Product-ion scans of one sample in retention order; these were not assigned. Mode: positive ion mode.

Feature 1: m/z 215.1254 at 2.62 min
87.047,"4" 95.054,"11" 126.030,"5" 134.077,"6" 136.065,"8" 137.142,"7" 149.940,"10" 155.045,"4" 158.064,"8" 193.007,"4" 196.130,"4" 197.129,"6" 205.079,"7" 215.127,"100"

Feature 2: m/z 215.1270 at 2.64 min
100.992,"7" 148.088,"8" 154.121,"8" 159.091,"5" 173.078,"7" 174.004,"5" 193.959,"5" 198.067,"7" 198.969,"13" 200.122,"5" 201.977,"10" 204.967,"5" 205.001,"13" 208.969,"9" 213.110,"11" 215.125,"100"

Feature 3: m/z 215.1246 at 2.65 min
79.052,"6" 115.085,"7" 131.904,"4" 133.928,"6" 140.999,"7" 149.937,"5" 175.090,"6" 181.012,"5" 188.123,"9" 197.054,"5" 215.125,"100"

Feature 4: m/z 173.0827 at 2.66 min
77.005,"29" 84.082,"36" 90.955,"33" 115.078,"32" 117.040,"36" 130.969,"39" 132.004,"45" 139.009,"33" 150.013,"100" 167.953,"30" 169.945,"46"

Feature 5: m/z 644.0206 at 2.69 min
237.906,"76" 284.133,"76" 285.322,"44" 312.173,"61" 367.782,"59" 412.491,"66" 416.872,"51" 442.904,"51" 467.177,"49" 474.157,"73" 528.550,"59" 528.786,"68" 529.062,"44" 532.343,"51" 540.045,"49" 590.339,"59" 591.764,"80" 599.173,"49" 619.121,"59" 621.022,"51" 622.019,"49" 641.002,"100"

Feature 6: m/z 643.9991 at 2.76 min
116.967,"23" 224.107,"21" 227.898,"24" 251.880,"24" 337.131,"18" 343.998,"27" 387.247,"23" 407.137,"19" 443.026,"23" 482.177,"21" 515.916,"29" 538.951,"31" 559.121,"21" 585.945,"24" 602.026,"82" 622.057,"23" 625.240,"28" 632.629,"23" 641.008,"100" 641.423,"19" 641.487,"48" 642.009,"38"

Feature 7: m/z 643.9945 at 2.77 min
140.059,"37" 158.014,"31" 230.054,"40" 242.931,"37" 248.975,"57" 251.975,"36" 260.019,"32" 280.958,"35" 296.932,"38" 314.923,"30" 435.680,"35" 466.965,"33" 476.921,"42" 509.039,"42" 527.131,"33" 552.028,"43" 583.021,"44" 590.567,"44" 602.034,"68" 603.033,"86" 641.006,"100" 642.281,"36"

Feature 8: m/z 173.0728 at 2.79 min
122.019,"32" 131.930,"26" 149.942,"24" 150.011,"100" 155.098,"46" 155.976,"82"

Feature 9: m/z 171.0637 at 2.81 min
84.959,"12" 102.013,"7" 102.949,"9" 106.013,"16" 113.022,"8" 116.013,"12" 122.018,"6" 130.005,"9" 143.976,"7" 146.995,"10" 147.050,"9" 148.018,"13" 152.953,"10" 155.068,"8" 171.062,"100"

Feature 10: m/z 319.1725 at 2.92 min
120.987,"8" 124.078,"13" 151.102,"9" 153.001,"8" 156.028,"8" 174.985,"8" 186.141,"8" 195.032,"6" 204.892,"8" 212.108,"6" 222.994,"6" 232.043,"8" 234.072,"6" 234.963,"7" 238.113,"10" 249.089,"8" 252.923,"6" 256.889,"7" 273.254,"9" 285.887,"8" 287.040,"8" 319.169,"100"

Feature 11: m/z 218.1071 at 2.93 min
125.985,"52" 134.955,"48" 139.075,"28" 153.961,"33" 175.945,"69" 195.068,"41" 199.085,"47" 199.941,"47" 218.106,"100"

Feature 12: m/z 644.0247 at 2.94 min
121.102,"29" 254.928,"47" 264.098,"26" 272.109,"34" 293.161,"51" 323.079,"31" 383.117,"31" 386.154,"25" 404.864,"40" 423.748,"32" 457.988,"28" 473.182,"37" 537.231,"26" 544.984,"26" 548.862,"49" 560.966,"37" 571.707,"38" 577.133,"57" 588.979,"49" 600.805,"34" 640.990,"100" 641.493,"53"

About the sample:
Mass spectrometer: maXis
Study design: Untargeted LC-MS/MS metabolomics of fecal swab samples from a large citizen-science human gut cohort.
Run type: blank
Study: AmericanGut3K dataset
Repository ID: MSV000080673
